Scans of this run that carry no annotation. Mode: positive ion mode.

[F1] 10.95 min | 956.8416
601.5131 2
603.5305 6
605.5492 3
629.5530 1
631.5619 9
633.5789 1
657.5711 2
659.5901 1
904.8282 6
909.7835 7
913.8142 1
930.8430 23
936.8007 5
936.8896 100
956.8546 12

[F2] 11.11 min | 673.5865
149.0211 3
167.0332 2
209.0797 2
279.1548 2
301.1431 1
305.2430 6
369.3499 10
391.2828 8
413.2628 17
413.3069 1
478.3859 47
673.5841 100

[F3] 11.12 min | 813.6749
184.0716 44
305.2414 1
369.3490 2
413.2660 2
478.3840 9
673.5843 40
758.5654 100
813.6796 39

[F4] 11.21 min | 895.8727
383.3282 7
383.3622 3
579.5298 23
580.5335 46
607.5613 44
608.5658 100
892.9696 2

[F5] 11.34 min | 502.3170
88.1141 11
149.0219 9
165.0901 4
167.0372 7
209.0805 6
251.0408 7
279.1535 10
301.1328 4
363.1678 5
391.2840 22
413.2649 70
429.3678 18
475.2961 7
478.3851 100
478.4173 4
492.3224 5
492.4030 73
502.3199 11

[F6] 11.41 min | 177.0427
56.9679 3
98.9731 1
116.9853 2
119.0251 1
121.0258 5
121.0624 3
132.0809 2
135.0183 4
148.9980 2
149.0227 100
149.0594 6
167.0335 6

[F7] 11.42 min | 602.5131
88.1119 52
131.0828 4
133.1007 4
149.0224 100
149.0720 12
159.0738 10
160.0954 10
160.1106 2
167.0317 5
177.1156 10
177.1338 13
191.0686 21
191.0854 11
209.0815 36
210.0788 3
401.2595 4
602.5196 61

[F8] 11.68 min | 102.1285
53.0044 1
57.0716 1
58.0670 3
60.0466 36
60.0829 27
74.0986 1
102.1283 100

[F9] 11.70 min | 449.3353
59.0623 100
149.0221 33
177.0058 10
177.0438 24
195.0163 30
195.0529 32
205.0862 5
209.0804 7
218.0346 4
218.0681 5
219.0562 46
219.0889 23
237.0627 28
237.0977 21
260.0792 4
279.0927 94
279.1497 13
449.3362 33

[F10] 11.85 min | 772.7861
184.0723 7
279.2304 5
293.2459 1
298.2724 4
447.4179 1
475.5217 48
489.4623 1
492.5468 8
501.5365 1
503.4801 2
517.4962 2
531.5129 2
545.5262 1
571.6168 4
643.6345 4
657.6508 1
755.7596 79
772.7859 100

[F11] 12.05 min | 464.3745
74.0975 68
88.1119 5
102.1281 2
149.0213 17
167.0337 2
167.0569 2
171.1354 19
423.3135 4
429.3714 3
447.3388 7
464.3708 100

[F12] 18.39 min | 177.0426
54.9927 16
56.9685 26
59.0645 16
71.9505 27
98.9768 100
116.9852 63
118.0881 52
119.0300 17
119.0911 64
134.0953 15
134.9978 80
141.0981 25
144.0768 19
149.0197 77
153.0028 26
159.1112 27
175.0642 52
177.0412 63

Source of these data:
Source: Homo sapiens
Material: plasma
Project: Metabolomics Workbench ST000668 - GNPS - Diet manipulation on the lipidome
